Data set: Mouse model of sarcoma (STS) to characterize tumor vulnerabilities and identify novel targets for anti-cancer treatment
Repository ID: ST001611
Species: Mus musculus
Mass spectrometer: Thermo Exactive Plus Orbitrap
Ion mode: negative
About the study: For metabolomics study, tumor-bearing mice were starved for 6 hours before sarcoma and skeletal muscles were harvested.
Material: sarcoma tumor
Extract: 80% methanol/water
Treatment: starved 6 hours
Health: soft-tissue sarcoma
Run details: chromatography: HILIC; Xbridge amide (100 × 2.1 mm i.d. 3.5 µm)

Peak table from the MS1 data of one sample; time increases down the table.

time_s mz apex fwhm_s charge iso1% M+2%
84 111.009 1.3e4 8 - - -
86 409.146 2.3e4 8 - - -
87 204.981 6.6e4 8 - - -
87 645.327 4.1e4 10 - - -
87 203.002 3.1e4 8 - - -
87 249.150 3.0e4 6 - - -
87 355.195 2.1e4 10 - - -
87 419.187 1.9e4 11 - - -
87 291.106 1.9e4 8 - - -
89 489.277 3.3e5 6 1 28 -
89 393.172 1.6e5 11 1 30 -
89 79.955 9.5e4 8 - - -
89 239.073 7.0e4 7 - - -
89 659.343 6.9e4 7 - - -
89 473.282 6.0e4 6 - - -
89 255.088 4.1e4 10 - - -
89 78.045 2.9e4 7 - - -
89 423.161 2.3e4 11 - - -
89 211.042 2.2e4 7 - - -
90 248.080 3.4e5 8 2 27 -
90 367.231 2.9e5 7 1 17 -
90 81.298 2.9e5 7 - - -
90 77.794 2.8e5 7 - - -
90 315.137 2.7e5 8 1 22 -
90 112.052 2.6e5 10 - - -
90 79.956 2.5e5 11 - - -
90 197.026 2.3e5 7 1 10 -
90 93.035 1.9e5 8 - - -
90 281.122 1.7e5 10 1 26 9
90 609.331 1.7e5 7 1 39 -
90 407.188 1.4e5 11 1 26 -
90 241.072 1.2e5 7 2 22 -
90 501.314 1.2e5 6 - - -
90 293.180 1.1e5 8 - - -
90 84.802 1.1e5 6 - - -
90 74.290 1.0e5 8 - - -
90 381.247 9.6e4 7 - - -
90 279.034 8.8e4 10 1 14 -
90 421.203 8.7e4 7 - - -
90 679.411 8.5e4 6 - - -
90 321.153 8.4e4 7 - - -
90 327.164 7.7e4 10 - - -
90 225.058 7.1e4 7 - - -
90 79.517 7.1e4 7 - - -
90 341.180 7.1e4 8 - - -
90 673.361 6.6e4 6 - - -
90 184.018 6.4e4 6 - - -
90 79.957 6.0e4 8 - - -
90 595.314 5.4e4 7 - - -
90 173.991 5.3e4 8 - - -
90 153.019 5.1e4 8 - - -
90 155.987 5.0e4 6 - - -
90 253.089 5.0e4 6 - - -
90 107.050 5.0e4 7 - - -
90 81.548 4.8e4 7 - - -
90 669.297 4.7e4 8 - - -
90 249.078 2.6e4 8 - - -
90 198.034 2.2e4 6 - - -
90 303.106 2.2e4 8 - - -
90 239.066 2.2e4 6 - - -
90 76.011 2.2e4 7 - - -
90 267.105 2.0e4 11 - - -
90 83.022 1.5e4 6 - - -
91 79.956 1.9e5 8 - - -
91 465.305 8.2e4 7 - - -
91 291.125 7.1e4 9 2 42 -
91 379.156 6.3e4 13 1 32 -
91 307.138 5.6e4 8 - - -
91 178.880 5.5e4 11 - - -
91 269.122 5.5e4 8 - - -
91 195.015 5.3e4 8 - - -
91 289.091 4.6e4 8 - - -
91 335.169 4.3e4 7 - - -
91 188.006 2.0e4 10 - - -
91 397.197 1.5e4 8 - - -
93 213.964 3.5e5 10 1 7 11
93 87.045 1.9e5 57 - - -
93 388.253 9.7e4 6 - - -
93 362.237 9.5e4 7 - - -
93 386.237 5.4e4 7 - - -
93 311.225 3.5e4 8 - - -
93 251.129 2.6e4 17 - - -
93 263.075 2.4e4 4 - - -
93 431.140 2.3e4 11 - - -
94 865.507 1.5e5 9 1 52 -
94 390.269 1.5e5 9 1 27 -
94 249.153 8.4e4 7 - - -
94 162.903 7.8e4 10 - - -
94 305.176 5.4e4 6 - - -
94 164.900 4.0e4 10 - - -
94 321.211 1.8e4 6 - - -
94 153.992 1.5e4 6 - - -
96 112.986 2.0e5 9 - - -
96 817.506 8.7e4 9 1 60 -
96 148.906 6.5e4 6 - - -
96 116.907 5.0e4 9 - - -
96 118.904 4.6e4 7 - - -
96 196.011 4.0e4 7 - - -
96 233.013 2.0e4 7 - - -
96 180.879 1.7e4 11 - - -
96 279.996 1.7e4 7 - - -
96 117.929 1.4e4 9 - - -
96 842.510 1.2e4 6 - - -
97 207.012 2.0e5 9 1 10 -
97 116.934 1.6e5 6 - - -
97 461.249 6.7e4 7 - - -
97 462.257 3.6e4 7 - - -
97 127.001 3.2e4 9 - - -
97 176.984 2.0e4 7 - - -
97 218.997 1.7e4 9 - - -
97 165.019 1.4e4 7 - - -
97 794.412 1.0e4 7 - - -
97 144.111 9.6e3 7 - - -
97 248.973 8.4e3 6 - - -
99 146.908 2.2e5 11 - - -
99 239.129 2.2e5 7 1 15 -
99 447.135 1.8e5 7 1 21 -
99 148.907 1.1e5 8 - - -
99 334.076 1.0e5 9 - - -
99 137.024 9.9e4 9 - - -
99 819.521 6.7e4 9 1 51 -
99 185.028 4.5e4 6 - - -
99 188.039 3.9e4 6 - - -
99 157.087 2.8e4 7 - - -
99 795.520 2.5e4 7 - - -
99 119.976 2.2e4 7 - - -
99 158.127 1.8e4 6 - - -
99 112.988 1.5e4 14 - - -
99 111.009 1.3e4 6 - - -
99 171.066 1.1e4 6 - - -
99 109.052 9.9e3 7 - - -
100 254.982 2.8e5 8 - - -
100 343.228 2.4e5 7 - - -
100 199.007 9.9e4 7 - - -
100 769.507 6.7e4 11 1 48 -
100 243.196 6.6e4 13 - - -
100 449.150 6.1e4 7 - - -
100 241.145 5.4e4 6 - - -
100 154.064 4.2e4 7 - - -
100 250.145 4.0e4 4 - - -
100 196.025 2.9e4 11 - - -
100 103.957 2.6e4 13 - - -
100 149.945 2.5e4 7 - - -
100 199.134 1.9e4 4 - - -
100 126.031 1.7e4 23 - - -
101 249.186 2.6e5 5 - - -
101 275.202 2.4e5 8 1 18 -
101 237.149 1.9e5 7 - - -
101 195.139 1.7e5 8 - - -
101 375.221 1.1e5 5 - - -
101 223.134 1.0e5 7 - - -
101 171.012 1.0e5 6 - - -
101 171.103 9.4e4 5 - - -
101 345.243 9.1e4 8 - - -
101 265.217 7.0e4 6 - - -
101 247.171 6.9e4 7 - - -
101 309.171 6.8e4 16 - - -
101 147.946 6.5e4 11 - - -
101 75.810 4.2e4 7 - - -
101 124.991 2.2e4 5 - - -
103 269.212 2.6e5 9 1 22 -
103 112.052 2.5e5 49 - - -
103 180.034 2.0e5 8 - - -
103 116.929 1.9e5 16 - - -
103 221.155 1.9e5 9 - - -
103 535.472 1.8e5 5 - - -
103 153.982 1.8e5 8 - - -
103 236.106 1.6e5 5 - - -
103 213.186 1.6e5 6 - - -
103 361.237 1.5e5 8 - - -
103 239.202 1.1e5 8 - - -
103 317.212 1.0e5 10 - - -
103 559.473 1.0e5 6 - - -
103 321.243 9.1e4 7 - - -
103 211.170 8.9e4 5 - - -
103 167.980 6.5e4 7 - - -
103 335.222 6.4e4 11 - - -
103 359.222 4.1e4 8 - - -
103 70.060 1.8e4 5 - - -
104 116.934 2.7e5 12 - - -
104 555.274 2.2e5 6 1 39 -
104 314.122 2.0e5 6 - - -
104 511.473 1.9e5 6 - - -
104 351.221 1.9e5 11 - - -
104 185.155 1.8e5 6 - - -
104 654.487 1.7e5 5 - - -
104 656.502 1.6e5 6 1 37 -
104 301.122 1.6e5 7 - - -
104 209.118 1.5e5 6 - - -
104 771.522 1.4e5 9 1 49 -
104 355.264 1.3e5 6 - - -
104 215.165 1.3e5 6 - - -
104 561.489 1.1e5 5 - - -
104 377.236 7.7e4 10 - - -
104 581.457 7.3e4 5 - - -
104 420.250 6.3e4 6 - - -
104 291.196 6.3e4 8 - - -
104 674.457 5.2e4 5 - - -
104 416.022 5.2e4 8 - - -
104 71.013 4.7e4 7 - - -
